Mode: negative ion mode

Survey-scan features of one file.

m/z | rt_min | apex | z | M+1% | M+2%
101.021 | 4.57 | 7.1e0 | - | - | -
756.232 | 4.58 | 9.8e0 | - | - | -
1017.235 | 4.59 | 1.6e1 | - | - | -
206.969 | 4.59 | 8.1e0 | - | - | -
591.166 | 4.60 | 4.3e1 | 1 | 43 | -
581.183 | 4.60 | 3.9e1 | - | - | -
613.127 | 4.61 | 4.2e1 | - | - | -
640.155 | 4.61 | 4.2e1 | - | - | -
680.073 | 4.61 | 2.1e1 | - | - | -
631.072 | 4.61 | 1.7e1 | - | - | -
726.066 | 4.61 | 1.2e1 | - | - | -
118.993 | 4.61 | 7.1e0 | - | - | -
789.005 | 4.61 | 6.1e0 | - | - | -
645.132 | 4.62 | 4.0e1 | - | - | -
666.041 | 4.62 | 3.6e1 | - | - | -
778.256 | 4.62 | 1.6e1 | - | - | -
872.306 | 4.62 | 1.3e1 | - | - | -
115.920 | 4.62 | 1.2e1 | - | - | -
431.099 | 4.63 | 4.6e1 | - | - | -
667.049 | 4.63 | 3.8e1 | - | - | -
730.038 | 4.63 | 1.1e1 | - | - | -
748.015 | 4.63 | 1.7e1 | - | - | -
628.241 | 4.63 | 1.2e1 | - | - | -
846.257 | 4.63 | 9.1e0 | - | - | -
634.274 | 4.63 | 7.1e0 | - | - | -
907.311 | 4.64 | 4.4e1 | - | - | -
383.175 | 4.64 | 1.4e1 | - | - | -
223.058 | 4.65 | 1.2e1 | - | - | -
134.988 | 4.65 | 6.1e0 | - | - | -
385.113 | 4.66 | 4.8e1 | - | - | -
172.832 | 4.67 | 1.1e1 | - | - | -
102.947 | 4.68 | 2.1e1 | - | - | -
103.919 | 4.68 | 1.4e1 | - | - | -
568.190 | 4.68 | 6.1e0 | - | - | -
607.152 | 4.68 | 2.3e1 | - | - | -
419.137 | 4.69 | 2.7e1 | - | - | -
161.043 | 4.69 | 1.2e1 | - | - | -
125.877 | 4.69 | 6.1e0 | - | - | -
575.123 | 4.70 | 1.9e1 | - | - | -
718.274 | 4.71 | 3.4e1 | - | - | -
782.297 | 4.71 | 3.0e1 | - | - | -
871.312 | 4.72 | 4.4e1 | - | - | -
759.221 | 4.72 | 9.1e0 | - | - | -
977.276 | 4.74 | 4.5e1 | - | - | -
555.224 | 4.74 | 2.8e1 | - | - | -
827.292 | 4.74 | 6.1e0 | - | - | -
548.179 | 4.75 | 1.7e1 | - | - | -
719.253 | 4.76 | 1.5e1 | - | - | -
978.285 | 4.77 | 2.1e1 | - | - | -
183.012 | 4.77 | 1.8e1 | - | - | -
565.169 | 4.77 | 9.1e0 | - | - | -
953.294 | 4.77 | 6.7e0 | - | - | -
855.317 | 4.78 | 6.2e1 | 1 | 46 | -
649.175 | 4.78 | 3.9e1 | - | - | -
718.262 | 4.78 | 3.4e1 | - | - | -
162.831 | 4.78 | 9.1e0 | - | - | -
353.099 | 4.79 | 5.0e1 | - | - | -
651.192 | 4.79 | 8.2e0 | - | - | -
534.159 | 4.79 | 2.6e1 | - | - | -
359.149 | 4.79 | 2.4e1 | - | - | -
908.265 | 4.79 | 1.3e1 | - | - | -
146.932 | 4.79 | 7.1e0 | - | - | -
193.049 | 4.80 | 4.5e1 | - | - | -
577.150 | 4.80 | 2.8e1 | - | - | -
195.062 | 4.80 | 1.9e1 | - | - | -
806.159 | 4.80 | 1.5e1 | - | - | -
341.107 | 4.81 | 4.8e1 | - | - | -
585.188 | 4.81 | 3.1e1 | - | - | -
605.055 | 4.81 | 1.4e1 | - | - | -
666.170 | 4.81 | 1.0e1 | - | - | -
174.872 | 4.81 | 6.1e0 | - | - | -
603.128 | 4.82 | 8.1e0 | - | - | -
178.974 | 4.82 | 7.5e0 | - | - | -
593.195 | 4.82 | 6.1e0 | - | - | -
415.196 | 4.83 | 3.4e1 | - | - | -
584.136 | 4.83 | 3.3e1 | - | - | -
649.165 | 4.83 | 2.7e1 | - | - | -
913.338 | 4.83 | 2.5e1 | - | - | -
345.103 | 4.83 | 2.3e1 | - | - | -
1377.345 | 4.83 | 1.2e1 | - | - | -
852.136 | 4.83 | 1.1e1 | - | - | -
1017.355 | 4.84 | 2.5e1 | - | - | -
100.932 | 4.84 | 1.1e1 | - | - | -
134.983 | 4.84 | 8.5e0 | - | - | -
1375.339 | 4.85 | 2.6e1 | - | - | -
811.301 | 4.85 | 1.0e1 | - | - | -
172.832 | 4.86 | 1.8e1 | - | - | -
195.066 | 4.86 | 1.6e1 | - | - | -
898.121 | 4.88 | 2.4e1 | - | - | -
172.827 | 4.88 | 1.1e1 | - | - | -
477.055 | 4.89 | 2.5e1 | - | - | -
832.980 | 4.89 | 2.3e1 | - | - | -
649.173 | 4.90 | 5.4e1 | - | - | -
740.066 | 4.90 | 5.2e1 | - | - | -
807.301 | 4.90 | 4.9e1 | 1 | 48 | -
1077.163 | 4.90 | 4.3e1 | - | - | -
1018.203 | 4.90 | 3.2e1 | - | - | -
355.063 | 4.90 | 2.8e1 | - | - | -
1095.118 | 4.90 | 2.4e1 | - | - | -
115.918 | 4.90 | 1.9e1 | - | - | -
180.075 | 4.90 | 6.0e1 | - | - | -
800.105 | 4.90 | 5.1e1 | - | - | -
747.055 | 4.90 | 4.7e1 | - | - | -
1042.167 | 4.90 | 3.7e1 | - | - | -
1127.064 | 4.90 | 3.4e1 | - | - | -
699.109 | 4.90 | 3.3e1 | - | - | -
1411.204 | 4.90 | 2.9e1 | - | - | -
663.106 | 4.90 | 2.5e1 | - | - | -
617.053 | 4.90 | 2.4e1 | - | - | -
437.179 | 4.90 | 1.9e1 | - | - | -
193.007 | 4.90 | 1.5e1 | - | - | -
742.056 | 4.91 | 6.2e1 | - | - | -
712.130 | 4.91 | 5.0e1 | - | - | -
1466.146 | 4.91 | 4.9e1 | 1 | 71 | -
1058.173 | 4.91 | 3.9e1 | - | - | -
135.041 | 4.91 | 3.9e1 | - | - | -
1079.131 | 4.91 | 3.3e1 | - | - | -
780.040 | 4.91 | 2.5e1 | - | - | -
1356.306 | 4.91 | 2.5e1 | - | - | -
153.053 | 4.91 | 2.3e1 | - | - | -
751.074 | 4.91 | 2.0e1 | - | - | -
479.120 | 4.91 | 1.8e1 | - | - | -
168.837 | 4.91 | 1.2e1 | - | - | -
1093.091 | 4.91 | 1.0e1 | - | - | -
421.990 | 4.92 | 6.2e1 | - | - | -
749.068 | 4.92 | 3.4e1 | - | - | -
442.960 | 4.92 | 3.1e1 | - | - | -
777.047 | 4.92 | 2.6e1 | - | - | -
526.013 | 4.92 | 2.5e1 | - | - | -
803.030 | 4.92 | 2.1e1 | - | - | -
1408.190 | 4.92 | 1.7e1 | - | - | -
1098.119 | 4.92 | 1.2e1 | - | - | -
574.818 | 4.92 | 9.1e0 | - | - | -
137.011 | 4.93 | 5.2e1 | - | - | -
464.933 | 4.93 | 2.7e1 | - | - | -
1110.079 | 4.93 | 1.8e1 | - | - | -
1097.102 | 4.94 | 2.5e1 | - | - | -
384.970 | 4.94 | 1.8e1 | - | - | -
763.067 | 4.94 | 1.6e1 | - | - | -
725.119 | 4.94 | 1.1e1 | - | - | -
913.330 | 4.95 | 1.4e1 | - | - | -
459.962 | 4.96 | 1.0e1 | - | - | -
821.976 | 4.96 | 6.1e0 | - | - | -
357.137 | 4.96 | 5.0e1 | - | - | -
971.143 | 4.96 | 1.7e1 | - | - | -
945.266 | 4.97 | 4.4e1 | - | - | -
1126.052 | 4.97 | 4.0e1 | - | - | -
716.033 | 4.97 | 3.9e1 | - | - | -
464.945 | 4.97 | 3.7e1 | - | - | -
943.340 | 4.97 | 3.0e1 | 1 | 43 | -
467.932 | 4.97 | 2.8e1 | - | - | -
151.036 | 4.97 | 1.7e1 | - | - | -
116.004 | 4.97 | 1.6e1 | - | - | -
737.069 | 4.98 | 5.7e1 | - | - | -
770.020 | 4.98 | 3.1e1 | - | - | -
719.071 | 4.98 | 2.5e1 | - | - | -
769.028 | 4.98 | 2.3e1 | - | - | -
1124.049 | 4.98 | 2.0e1 | - | - | -
1074.150 | 4.98 | 1.4e1 | - | - | -
786.955 | 4.98 | 1.2e1 | - | - | -
775.037 | 4.98 | 1.1e1 | - | - | -
729.266 | 4.98 | 7.1e0 | - | - | -
736.079 | 4.99 | 5.4e1 | - | - | -
402.124 | 4.99 | 2.5e1 | - | - | -
830.997 | 4.99 | 2.1e1 | - | - | -
799.003 | 4.99 | 1.5e1 | - | - | -
143.951 | 5.00 | 3.6e1 | - | - | -
348.997 | 5.00 | 2.4e1 | - | - | -
180.076 | 5.00 | 2.3e1 | - | - | -
772.023 | 5.00 | 1.5e1 | - | - | -
830.014 | 5.00 | 9.7e0 | - | - | -
152.045 | 5.00 | 7.1e0 | - | - | -
187.939 | 5.01 | 4.5e1 | - | - | -
766.024 | 5.01 | 2.8e1 | - | - | -
387.137 | 5.01 | 2.7e1 | - | - | -
466.941 | 5.01 | 2.1e1 | - | - | -
535.151 | 5.01 | 1.4e1 | - | - | -
771.001 | 5.01 | 1.2e1 | - | - | -
593.151 | 5.01 | 7.1e0 | - | - | -
591.174 | 5.03 | 2.4e1 | - | - | -
206.097 | 5.03 | 8.1e0 | - | - | -
759.235 | 5.04 | 1.2e1 | - | - | -
755.197 | 5.05 | 1.2e1 | - | - | -
730.248 | 5.05 | 7.1e0 | - | - | -
347.173 | 5.07 | 8.1e0 | - | - | -
719.083 | 5.07 | 7.1e0 | - | - | -
498.159 | 5.07 | 6.3e1 | - | - | -
618.090 | 5.07 | 4.2e1 | - | - | -
931.248 | 5.07 | 1.9e1 | - | - | -
172.832 | 5.07 | 1.6e1 | - | - | -
206.972 | 5.08 | 9.1e0 | - | - | -
521.197 | 5.08 | 9.0e0 | - | - | -
189.017 | 5.09 | 1.5e1 | - | - | -
534.140 | 5.09 | 1.4e1 | - | - | -
980.326 | 5.09 | 1.0e1 | - | - | -
115.917 | 5.10 | 1.4e1 | - | - | -
701.096 | 5.11 | 2.2e1 | - | - | -
170.830 | 5.11 | 1.7e1 | - | - | -
563.124 | 5.11 | 1.7e1 | - | - | -
795.258 | 5.11 | 1.5e1 | - | - | -
